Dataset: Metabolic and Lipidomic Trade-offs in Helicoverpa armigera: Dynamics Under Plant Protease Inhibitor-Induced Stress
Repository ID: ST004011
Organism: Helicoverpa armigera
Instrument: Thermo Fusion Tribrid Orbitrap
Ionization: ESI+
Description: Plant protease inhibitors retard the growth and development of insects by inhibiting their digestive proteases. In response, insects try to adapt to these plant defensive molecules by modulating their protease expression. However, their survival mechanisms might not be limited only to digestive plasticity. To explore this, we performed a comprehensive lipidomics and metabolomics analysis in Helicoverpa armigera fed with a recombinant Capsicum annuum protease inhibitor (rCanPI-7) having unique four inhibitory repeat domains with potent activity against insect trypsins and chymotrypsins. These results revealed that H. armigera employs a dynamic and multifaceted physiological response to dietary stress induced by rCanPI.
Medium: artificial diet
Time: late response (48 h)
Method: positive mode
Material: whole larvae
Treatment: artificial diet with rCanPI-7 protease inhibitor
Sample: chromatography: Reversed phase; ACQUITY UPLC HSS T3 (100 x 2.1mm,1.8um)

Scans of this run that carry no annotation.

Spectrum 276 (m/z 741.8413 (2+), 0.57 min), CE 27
130.362 <14> | 160.394 <14> | 173.501 <100> | 187.269 <14> | 198.225 <15> | 286.137 <24> | 497.002 <16> | 1159.650 <16> | 1298.994 <15> | 1478.437 <15>

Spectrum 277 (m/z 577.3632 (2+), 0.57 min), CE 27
89.059 <38> | 133.085 <36> | 150.054 <27> | 173.504 <67> | 189.085 <55> | 192.064 <63> | 242.111 <25> | 318.143 <40> | 361.184 <100> | 389.179 <86>

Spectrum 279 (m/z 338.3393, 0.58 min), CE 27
86.059 <65> | 148.825 <52> | 148.834 <52> | 148.846 <100> | 148.857 <64> | 148.868 <47> | 163.147 <50> | 248.760 <47> | 274.143 <46> | 275.711 <43>

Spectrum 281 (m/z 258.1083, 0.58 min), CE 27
86.096 <7> | 104.106 <100> | 124.999 <14> | 184.072 <11> | 258.108 <3>

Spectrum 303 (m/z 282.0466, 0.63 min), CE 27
84.080 <3> | 110.070 <3> | 118.085 <2> | 123.074 <2> | 123.078 <5> | 124.081 <3> | 124.086 <3> | 132.065 <3> | 150.076 <100> | 156.041 <2>

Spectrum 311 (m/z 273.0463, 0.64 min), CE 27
130.062 <1> | 156.041 <100>

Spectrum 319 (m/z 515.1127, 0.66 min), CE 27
104.107 <61> | 116.070 <98> | 118.086 <59> | 156.041 <72> | 173.091 <63> | 191.981 <76> | 222.987 <84> | 258.109 <65> | 296.065 <68> | 515.118 <100>

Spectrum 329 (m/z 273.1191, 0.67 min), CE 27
118.085 <1> | 130.062 <1> | 156.041 <100> | 156.148 <3>

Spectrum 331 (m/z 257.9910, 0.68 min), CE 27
86.096 <7> | 104.106 <100> | 124.999 <13> | 184.072 <11>

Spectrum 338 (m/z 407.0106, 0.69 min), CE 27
84.080 <4> | 118.085 <7> | 120.080 <4> | 138.054 <4> | 200.910 <10> | 222.027 <4> | 222.986 <100> | 244.959 <7> | 260.122 <11> | 378.150 <5>

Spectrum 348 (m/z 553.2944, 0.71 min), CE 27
171.075 <17> | 183.148 <15> | 184.072 <100> | 185.076 <23> | 268.127 <13> | 353.216 <40> | 381.210 <14> | 383.189 <19> | 438.231 <19> | 553.294 <26>

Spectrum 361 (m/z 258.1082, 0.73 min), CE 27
86.096 <8> | 104.106 <100> | 124.999 <14> | 184.072 <11> | 258.108 <3>

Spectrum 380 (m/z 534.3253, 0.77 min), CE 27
126.021 <3> | 184.072 <14> | 319.240 <2> | 320.243 <8> | 337.250 <5> | 338.253 <28> | 462.264 <2> | 463.267 <100> | 481.277 <12> | 499.287 <3>

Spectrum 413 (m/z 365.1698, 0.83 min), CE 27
84.080 <41> | 93.069 <36> | 99.080 <32> | 119.107 <31> | 130.049 <42> | 145.846 <33> | 259.168 <61> | 344.068 <35> | 347.304 <59> | 365.171 <100>

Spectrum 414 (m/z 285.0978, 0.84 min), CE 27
81.069 <53> | 84.080 <78> | 107.085 <64> | 112.111 <55> | 129.138 <82> | 133.100 <57> | 147.116 <47> | 198.030 <56> | 213.206 <70> | 226.025 <100>

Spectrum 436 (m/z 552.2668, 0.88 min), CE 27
86.096 <2> | 104.106 <11> | 184.072 <100> | 222.028 <5> | 534.315 <3>

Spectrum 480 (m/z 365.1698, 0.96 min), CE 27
81.868 <30> | 85.064 <31> | 93.069 <30> | 107.085 <30> | 123.080 <29> | 159.115 <31> | 175.110 <29> | 291.194 <58> | 351.296 <35> | 365.170 <100>

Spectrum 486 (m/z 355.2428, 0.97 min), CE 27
81.069 <1> | 83.085 <1> | 84.080 <1> | 93.069 <1> | 95.085 <1> | 119.048 <2> | 123.116 <1> | 151.111 <1> | 214.883 <1> | 355.243 <100>

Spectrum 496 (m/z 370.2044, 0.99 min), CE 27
88.075 <1> | 105.069 <5> | 106.072 <2> | 118.085 <2> | 334.308 <3> | 352.318 <100>

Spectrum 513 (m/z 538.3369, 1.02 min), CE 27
86.096 <2> | 104.106 <6> | 105.110 <2> | 184.072 <100> | 185.076 <30> | 186.076 <22> | 206.054 <3> | 502.316 <2> | 520.327 <7>

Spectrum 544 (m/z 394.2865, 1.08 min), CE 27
293.209 <4> | 376.256 <2> | 377.260 <100> | 394.292 <2>

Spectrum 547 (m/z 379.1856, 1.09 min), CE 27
84.044 <33> | 89.059 <39> | 107.084 <33> | 121.100 <43> | 129.065 <67> | 130.049 <100> | 147.075 <39> | 163.111 <42> | 323.184 <72> | 333.166 <53>

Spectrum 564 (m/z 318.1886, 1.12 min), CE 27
88.075 <7> | 102.091 <5> | 113.059 <2> | 150.112 <1> | 256.262 <100> | 300.288 <8>

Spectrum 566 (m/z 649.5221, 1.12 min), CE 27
173.496 <2> | 173.505 <1> | 274.272 <100>

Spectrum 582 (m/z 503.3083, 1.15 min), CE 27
89.107 <100> | 129.905 <1> | 133.100 <3> | 134.104 <2> | 135.110 <1> | 191.039 <2> | 407.124 <2> | 407.255 <2> | 407.285 <2> | 419.824 <1>

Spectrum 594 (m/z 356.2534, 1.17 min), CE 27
85.976 <38> | 93.069 <53> | 133.101 <70> | 188.088 <100> | 191.206 <45> | 231.200 <48> | 248.242 <51> | 307.115 <42>

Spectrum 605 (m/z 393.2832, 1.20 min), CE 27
376.257 <100>

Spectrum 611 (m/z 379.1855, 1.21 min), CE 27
89.059 <94> | 129.065 <86> | 157.164 <67> | 267.253 <71> | 323.182 <100> | 333.165 <86>

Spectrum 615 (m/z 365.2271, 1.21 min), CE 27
126.052 <15> | 148.830 <2> | 148.840 <4> | 148.852 <2> | 235.129 <6> | 239.124 <10> | 240.230 <6> | 262.212 <14> | 307.269 <23> | 365.227 <100>

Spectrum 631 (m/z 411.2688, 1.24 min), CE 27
130.049 <1> | 148.830 <1> | 148.840 <1> | 148.850 <1> | 148.861 <1> | 246.908 <1> | 299.144 <1> | 328.711 <1> | 411.269 <100>
